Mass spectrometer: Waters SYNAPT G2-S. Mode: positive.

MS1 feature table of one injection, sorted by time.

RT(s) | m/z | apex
420 | 457.238 | 6.2e2
424 | 377.230 | 2.0e3
424 | 523.287 | 1.3e3
424 | 537.266 | 1.1e3
424 | 201.956 | 4.3e2
429 | 189.164 | 2.1e3
429 | 175.148 | 1.9e3
429 | 215.180 | 1.5e3
429 | 149.133 | 1.4e3
429 | 467.226 | 1.1e3
429 | 308.208 | 9.8e2
432 | 339.178 | 2.2e3
432 | 443.226 | 1.5e3
432 | 491.262 | 7.9e2
432 | 335.185 | 6.4e2
436 | 533.310 | 1.9e3
440 | 495.253 | 9.4e2
440 | 379.209 | 2.8e2
440 | 156.890 | 2.5e2
444 | 315.196 | 4.9e2
444 | 481.277 | 4.8e2
444 | 503.260 | 4.4e2
444 | 295.189 | 2.5e2
449 | 337.162 | 1.7e3
449 | 471.256 | 5.7e2
449 | 349.178 | 3.1e2
452 | 537.304 | 1.5e3
452 | 433.184 | 1.0e3
452 | 463.231 | 9.3e2
452 | 497.272 | 5.8e2
452 | 117.960 | 5.7e2
452 | 421.184 | 4.6e2
452 | 161.096 | 4.0e2
452 | 345.204 | 2.7e2
457 | 323.183 | 1.7e3
457 | 489.246 | 1.6e3
457 | 397.183 | 1.0e3
457 | 268.264 | 5.2e2
457 | 135.045 | 4.4e2
457 | 472.234 | 2.4e2
460 | 100.957 | 1.4e3
460 | 277.178 | 8.5e2
460 | 288.922 | 4.5e2
460 | 220.935 | 4.0e2
460 | 507.293 | 3.3e2
464 | 443.203 | 1.5e3
464 | 293.172 | 1.4e3
464 | 115.965 | 1.3e3
464 | 367.207 | 9.9e2
464 | 275.160 | 4.1e2
464 | 100.511 | 4.0e2
464 | 311.184 | 3.8e2
464 | 178.123 | 2.8e2
469 | 385.182 | 3.5e2
469 | 181.072 | 3.5e2
469 | 219.175 | 3.3e2
469 | 216.922 | 3.3e2
472 | 194.118 | 9.5e2
472 | 423.199 | 8.0e2
472 | 251.163 | 7.1e2
472 | 311.220 | 3.4e2
472 | 337.200 | 3.1e2
472 | 102.955 | 2.8e2
472 | 125.971 | 1.8e2
472 | 227.127 | 1.8e2
477 | 466.297 | 4.4e2
477 | 488.278 | 3.9e2
477 | 305.170 | 3.5e2
477 | 161.132 | 2.4e2
477 | 221.163 | 2.4e2
477 | 128.954 | 2.2e2
480 | 471.235 | 2.0e3
480 | 149.060 | 1.5e3
480 | 141.984 | 1.2e3
480 | 133.064 | 1.0e3
480 | 235.167 | 9.1e2
480 | 156.043 | 5.3e2
480 | 245.151 | 5.0e2
480 | 323.219 | 4.1e2
480 | 195.121 | 2.7e2
480 | 303.192 | 2.6e2
485 | 351.214 | 1.6e3
485 | 259.167 | 1.0e3
485 | 436.346 | 8.3e2
485 | 299.182 | 7.5e2
485 | 385.177 | 6.4e2
485 | 268.301 | 3.6e2
485 | 305.208 | 3.0e2
485 | 136.112 | 2.5e2
485 | 309.206 | 2.2e2
485 | 221.153 | 2.0e2
488 | 436.342 | 7.2e2
488 | 375.212 | 4.9e2
492 | 249.183 | 1.7e3
492 | 124.965 | 9.1e2
492 | 286.311 | 6.0e2
492 | 510.261 | 2.5e2
497 | 301.141 | 1.7e3
497 | 315.195 | 1.4e3
497 | 325.199 | 1.3e3
497 | 321.203 | 8.3e2
497 | 165.992 | 4.1e2
497 | 337.323 | 2.1e2
500 | 174.088 | 4.6e2
500 | 329.208 | 4.4e2
500 | 278.902 | 3.9e2
500 | 315.175 | 2.3e2
500 | 293.176 | 2.0e2
500 | 240.917 | 2.0e2
505 | 291.194 | 4.5e2
505 | 143.982 | 2.3e2
508 | 313.161 | 1.0e3
508 | 243.136 | 9.1e2
508 | 293.208 | 7.9e2
508 | 383.308 | 3.9e2
508 | 279.231 | 1.6e2
513 | 163.075 | 1.1e3
513 | 126.960 | 3.3e2
513 | 322.868 | 3.2e2
513 | 339.159 | 3.1e2
516 | 282.279 | 1.2e3
516 | 395.240 | 1.1e3
516 | 561.357 | 6.0e2
516 | 178.123 | 2.4e2
516 | 109.101 | 2.2e2
520 | 353.229 | 1.1e3
520 | 319.225 | 5.0e2
520 | 295.166 | 2.5e2
520 | 305.156 | 2.5e2
520 | 175.132 | 2.4e2
520 | 199.096 | 2.1e2
525 | 522.304 | 2.0e3
525 | 277.213 | 1.6e3
525 | 194.120 | 7.2e2
525 | 508.385 | 5.8e2
525 | 290.075 | 3.7e2
525 | 397.324 | 2.5e2
525 | 119.091 | 2.2e2
528 | 301.213 | 2.8e2
528 | 279.159 | 2.0e2
533 | 349.235 | 1.2e3
536 | 327.250 | 1.8e3
536 | 550.431 | 9.8e2
536 | 226.159 | 8.9e2
536 | 300.885 | 5.1e2
536 | 475.304 | 4.0e2
536 | 345.203 | 2.9e2
536 | 225.110 | 2.8e2
541 | 291.230 | 2.0e3
541 | 707.491 | 3.6e2
541 | 346.788 | 3.4e2
541 | 153.066 | 2.5e2
541 | 361.271 | 2.2e2
541 | 103.076 | 2.1e2
545 | 388.850 | 4.9e2
545 | 663.467 | 4.4e2
545 | 438.786 | 3.9e2
545 | 114.092 | 3.6e2
545 | 322.865 | 2.6e2
545 | 367.143 | 2.5e2
545 | 263.162 | 2.4e2
545 | 258.139 | 2.1e2
545 | 760.825 | 1.9e2
548 | 343.223 | 1.2e3
548 | 315.230 | 9.3e2
548 | 311.218 | 8.2e2
548 | 399.214 | 7.0e2
548 | 322.869 | 5.5e2
548 | 366.135 | 5.0e2
548 | 427.210 | 4.4e2
548 | 281.135 | 2.6e2
553 | 305.246 | 1.7e3
553 | 487.361 | 9.1e2
553 | 307.224 | 8.2e2
553 | 321.236 | 7.5e2
553 | 331.206 | 5.7e2
553 | 242.848 | 5.3e2
553 | 279.154 | 3.0e2
553 | 133.077 | 2.4e2
556 | 561.396 | 2.1e3
556 | 385.153 | 2.0e3
556 | 385.292 | 1.9e3
556 | 251.047 | 1.5e3
556 | 135.003 | 8.5e2
556 | 220.112 | 6.3e2
556 | 592.815 | 3.5e2
556 | 164.930 | 3.0e2
556 | 265.141 | 2.8e2
556 | 268.849 | 2.6e2
556 | 249.146 | 2.5e2
556 | 289.178 | 2.5e2
556 | 270.980 | 2.2e2
561 | 144.102 | 2.1e3
561 | 224.029 | 9.0e2
561 | 148.087 | 7.4e2
561 | 329.242 | 5.7e2
561 | 121.041 | 3.8e2
561 | 222.908 | 3.4e2
561 | 343.172 | 3.2e2
561 | 310.835 | 3.0e2
